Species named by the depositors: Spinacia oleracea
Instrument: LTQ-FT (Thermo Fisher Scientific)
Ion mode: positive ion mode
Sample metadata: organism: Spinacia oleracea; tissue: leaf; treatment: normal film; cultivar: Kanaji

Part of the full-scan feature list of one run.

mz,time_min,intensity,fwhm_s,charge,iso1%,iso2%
298.149,13.08,7.0e3,8,-,-,-
691.018,13.11,1.1e4,8,-,-,-
614.240,13.11,1.1e4,10,-,-,-
441.187,13.11,7.0e3,15,-,-,-
1139.656,13.14,1.5e4,129,-,-,-
249.206,13.14,7.0e3,13,-,-,-
416.119,13.18,2.3e4,12,1,16,-
323.070,13.18,2.2e4,12,-,-,-
367.153,13.21,1.1e4,6,-,-,-
350.117,13.24,1.6e4,86,1,17,-
344.134,13.24,1.4e4,9,-,-,-
691.013,13.24,7.7e3,8,-,-,-
691.031,13.27,1.3e4,29,-,-,-
552.829,13.27,1.1e4,27,-,-,-
249.206,13.27,7.1e3,11,-,-,-
691.053,13.30,1.1e4,17,-,-,-
541.282,13.30,9.5e3,65,-,-,-
789.767,13.30,8.8e3,17,-,-,-
418.135,13.34,2.4e4,9,-,-,-
551.353,13.34,9.9e3,38,2,61,-
552.845,13.34,9.2e3,11,-,-,-
394.892,13.34,7.0e3,13,-,-,-
464.224,13.46,8.9e3,10,-,-,-
538.128,13.50,1.6e4,10,-,-,-
691.016,13.50,1.4e4,16,-,-,-
626.829,13.50,1.1e4,16,-,-,-
789.728,13.50,1.0e4,22,-,-,-
240.146,13.50,8.4e3,10,-,-,-
502.561,13.50,7.9e3,20,-,-,-
731.300,13.53,2.8e4,16,-,-,-
627.259,13.53,2.0e4,20,-,-,-
385.171,13.53,1.5e4,10,-,-,-
614.238,13.53,1.2e4,18,-,-,-
236.184,13.53,1.0e4,10,-,-,-
448.192,13.53,8.9e3,20,-,-,-
469.354,13.53,8.2e3,80,-,-,-
502.569,13.53,7.6e3,20,-,-,-
627.115,13.56,2.5e4,18,-,-,-
447.792,13.56,1.2e4,16,-,-,-
552.824,13.56,1.1e4,20,-,-,-
559.990,13.56,8.3e3,16,-,-,-
548.726,13.56,7.9e3,16,-,-,-
731.634,13.63,2.5e4,18,-,-,-
626.972,13.63,1.9e4,18,-,-,-
731.133,13.63,1.5e4,16,1,28,-
614.265,13.63,1.5e4,14,-,-,-
627.401,13.63,1.3e4,18,-,-,-
552.839,13.63,1.2e4,8,-,-,-
548.977,13.63,1.2e4,16,-,-,-
627.544,13.63,1.1e4,18,-,-,-
394.887,13.63,9.5e3,12,-,-,-
425.262,13.63,9.2e3,20,-,-,-
731.968,13.63,8.9e3,18,-,-,-
921.383,13.63,7.9e3,18,-,-,-
559.739,13.63,6.7e3,27,2,39,-
430.192,13.66,2.7e4,10,1,19,-
447.993,13.66,1.8e4,18,-,-,-
548.852,13.66,1.4e4,14,-,-,-
451.122,13.66,1.1e4,12,-,-,-
448.194,13.66,8.2e3,10,-,-,-
413.166,13.66,7.5e3,8,-,-,-
334.161,13.70,1.9e4,8,-,-,-
559.488,13.70,7.5e3,28,-,-,-
425.249,13.70,6.8e3,25,-,-,-
614.275,13.76,9.4e3,12,-,-,-
551.353,13.79,1.1e4,82,-,-,-
552.849,13.79,8.6e3,18,-,-,-
789.732,13.89,9.3e3,17,-,-,-
309.998,13.89,6.9e3,19,-,-,-
540.948,13.92,2.1e4,126,-,-,-
614.251,13.92,1.3e4,53,-,-,-
789.751,13.92,9.1e3,19,-,-,-
460.693,13.92,7.6e3,12,-,-,-
552.833,13.96,1.1e4,37,-,-,-
648.175,13.96,9.2e3,6,-,-,-
271.075,13.96,7.6e3,8,-,-,-
541.282,13.99,8.0e3,61,3,51,-
443.160,14.12,1.8e4,8,-,-,-
502.575,14.12,7.5e3,31,-,-,-
921.383,14.12,7.3e3,27,-,-,-
552.825,14.15,1.1e4,53,-,-,-
789.745,14.15,9.1e3,13,-,-,-
460.696,14.15,7.5e3,21,-,-,-
1382.025,14.15,6.9e3,31,-,-,-
614.262,14.18,1.1e4,19,-,-,-
691.044,14.21,1.1e4,19,-,-,-
552.843,14.21,9.2e3,10,-,-,-
394.889,14.21,7.4e3,21,-,-,-
688.157,14.21,6.9e3,8,-,-,-
550.236,14.25,1.6e4,6,1,22,-
1105.626,14.25,7.1e3,12,-,-,-
1140.659,14.28,9.8e3,133,-,-,-
394.883,14.28,8.9e3,13,-,-,-
921.366,14.28,7.9e3,13,-,-,-
614.230,14.31,9.9e3,17,-,-,-
552.807,14.31,8.7e3,21,-,-,-
789.712,14.31,8.2e3,11,-,-,-
350.117,14.34,1.7e4,25,1,22,-
308.001,14.47,7.4e3,25,-,-,-
394.201,14.50,1.0e4,8,-,-,-
